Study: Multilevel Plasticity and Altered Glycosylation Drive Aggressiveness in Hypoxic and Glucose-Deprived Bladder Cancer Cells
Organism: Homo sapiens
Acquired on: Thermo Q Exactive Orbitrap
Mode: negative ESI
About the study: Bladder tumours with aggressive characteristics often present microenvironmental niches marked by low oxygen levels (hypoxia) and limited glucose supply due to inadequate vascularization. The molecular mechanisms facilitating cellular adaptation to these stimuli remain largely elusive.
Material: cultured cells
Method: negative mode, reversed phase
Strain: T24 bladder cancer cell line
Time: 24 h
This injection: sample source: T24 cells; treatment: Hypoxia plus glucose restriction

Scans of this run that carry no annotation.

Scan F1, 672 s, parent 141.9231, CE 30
	99.9248   100
	100.9250   7
	109.9331   12
	141.9232   5

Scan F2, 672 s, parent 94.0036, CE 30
	66.0083   17
	67.0008   10
	78.0561   8
	79.9562   18
	94.0036   100

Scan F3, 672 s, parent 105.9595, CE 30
	65.0133   6
	68.9305   1
	105.9596   100

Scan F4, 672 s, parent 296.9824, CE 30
	58.0474   4
	68.9946   52
	92.8944   6
	105.9967   5
	112.9848   100
	165.0259   6
	183.0123   11
	281.0791   6

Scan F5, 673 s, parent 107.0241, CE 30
	65.0133   100
	69.9126   3
	76.0019   3
	87.8803   4
	107.0244   29

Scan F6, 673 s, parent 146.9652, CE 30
	61.9872   100

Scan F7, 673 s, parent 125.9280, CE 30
	108.9220   1
	118.0476   1
	125.9281   100

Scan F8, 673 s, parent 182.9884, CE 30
	68.9946   60
	112.9847   100

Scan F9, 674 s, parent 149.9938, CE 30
	65.0132   44
	65.9975   40
	76.1114   18
	83.0239   20
	108.0195   100
	121.9813   39
	130.9921   33

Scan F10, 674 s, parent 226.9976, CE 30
	57.9998   6
	60.9504   6
	61.9870   13
	165.0739   8
	226.9977   100

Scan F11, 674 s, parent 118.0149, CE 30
	66.0086   100
	118.0152   80

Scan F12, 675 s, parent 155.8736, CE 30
	57.9745   100
	72.9518   2
	77.0055   16
	79.9564   3
	80.9640   27
	85.0033   26
	108.9901   3
	113.9253   5
	155.8739   74

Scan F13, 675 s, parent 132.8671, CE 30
	61.0552   2
	61.0929   2
	61.9871   2
	65.9973   6
	68.9946   33
	81.8909   2
	90.0086   11
	106.0038   6
	112.9851   11
	115.9201   29
	132.8672   100

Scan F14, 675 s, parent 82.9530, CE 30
	66.9580   6
	82.9530   100

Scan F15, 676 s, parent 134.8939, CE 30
	65.0134   1
	80.9640   1
	99.9250   4
	121.0542   1
	134.8941   100

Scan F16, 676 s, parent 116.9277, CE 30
	66.0086   50
	90.0088   8
	99.9249   25
	100.9246   3
	116.9277   100

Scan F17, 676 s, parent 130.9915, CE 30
	61.9872   100

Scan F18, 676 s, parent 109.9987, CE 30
	60.9505   1
	65.9972   6
	66.0084   1
	80.9640   1
	84.8750   1
	99.9250   7
	109.9987   100

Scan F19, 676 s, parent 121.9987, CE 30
	61.9872   100
	79.9560   13
	96.0193   76
	121.9991   21

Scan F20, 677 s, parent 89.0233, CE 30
	53.3577   7
	53.7779   6
	59.1524   7
	75.4392   7
	75.9454   8
	89.0235   100

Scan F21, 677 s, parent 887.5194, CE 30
	71.9509   22
	73.9958   23
	116.0025   31
	116.0711   30
	126.0226   29
	165.0496   100
	173.7923   27
	230.1400   65
	309.7967   33
	341.3424   32
	432.0250   36
	660.1875   58
	742.2206   36

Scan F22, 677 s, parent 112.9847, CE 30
	68.9946   100
	112.9847   4

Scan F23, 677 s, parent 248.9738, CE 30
	53.1887   4
	54.3832   4
	59.5016   4
	61.7797   4
	65.3779   4
	81.7323   4
	98.0209   5
	106.7413   4
	115.3922   5
	117.5252   5
	165.0448   10
	248.9747   100

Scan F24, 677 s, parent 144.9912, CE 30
	62.9874   6
	65.9973   12
	66.0085   13
	79.9564   6
	80.9641   3
	80.9947   100
	90.0086   4
	94.0036   15
	115.9199   26
	118.0034   3
	118.0151   4
	119.8636   2
	144.9915   11

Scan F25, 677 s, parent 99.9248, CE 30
	54.0678   1
	99.9249   100

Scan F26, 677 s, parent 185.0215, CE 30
	66.0086   3
	90.0088   100
	158.0113   2
	165.0443   4
	165.0975   2
	185.0220   20

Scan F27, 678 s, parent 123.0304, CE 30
	52.0556   7
	64.0055   8
	65.9974   13
	79.9562   44
	84.8905   7
	94.9798   12
	96.0193   100

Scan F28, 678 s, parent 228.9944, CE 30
	68.9944   50
	112.9846   100
	165.0412   97
	196.9018   58

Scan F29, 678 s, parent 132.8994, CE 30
	63.9914   3
	65.9973   6
	68.9946   50
	77.0133   4
	83.9829   3
	84.0910   3
	90.0088   20
	106.0035   6
	112.9847   8
	115.9199   32
	132.8995   100

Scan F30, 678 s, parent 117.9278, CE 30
	66.0086   100
	117.9278   7

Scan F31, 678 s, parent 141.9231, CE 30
	99.9248   100
	100.9250   7
	109.9331   12
	141.9233   6

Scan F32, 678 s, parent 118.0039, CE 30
	66.0086   100
	118.0041   18

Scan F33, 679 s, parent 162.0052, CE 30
	61.9872   18
	66.0086   53
	115.9199   100
	116.9201   9
	118.0151   79
	118.9916   12

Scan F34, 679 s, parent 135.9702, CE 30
	65.0133   23
	65.9971   8
	66.0084   16
	68.9905   2
	79.9561   2
	80.9640   16
	87.9993   8
	93.0195   12
	99.9248   4
	100.9249   3
	105.9596   4
	109.0038   3
	113.9809   2
	135.9704   100

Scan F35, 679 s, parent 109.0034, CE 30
	53.0032   14
	58.9622   16
	66.0087   17
	81.9922   24
	82.1088   17
	94.0985   16
	99.9250   34
	109.0035   100

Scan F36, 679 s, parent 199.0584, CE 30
	61.9871   100
	118.0042   8
	164.9850   2
	165.0403   3
	194.8815   2

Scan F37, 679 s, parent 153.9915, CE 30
	85.0032   19
	87.9993   100
	96.9592   3
	102.0302   3
	103.9943   2
	127.0254   35
	145.0602   2
	153.9917   65

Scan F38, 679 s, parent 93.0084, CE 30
	65.0133   40
	65.9974   100
	93.0085   72

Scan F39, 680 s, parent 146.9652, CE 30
	61.9872   100

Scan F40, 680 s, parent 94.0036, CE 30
	65.9977   8
	66.0085   50
	67.0003   7
	74.9838   6
	79.9563   15
	94.0037   100
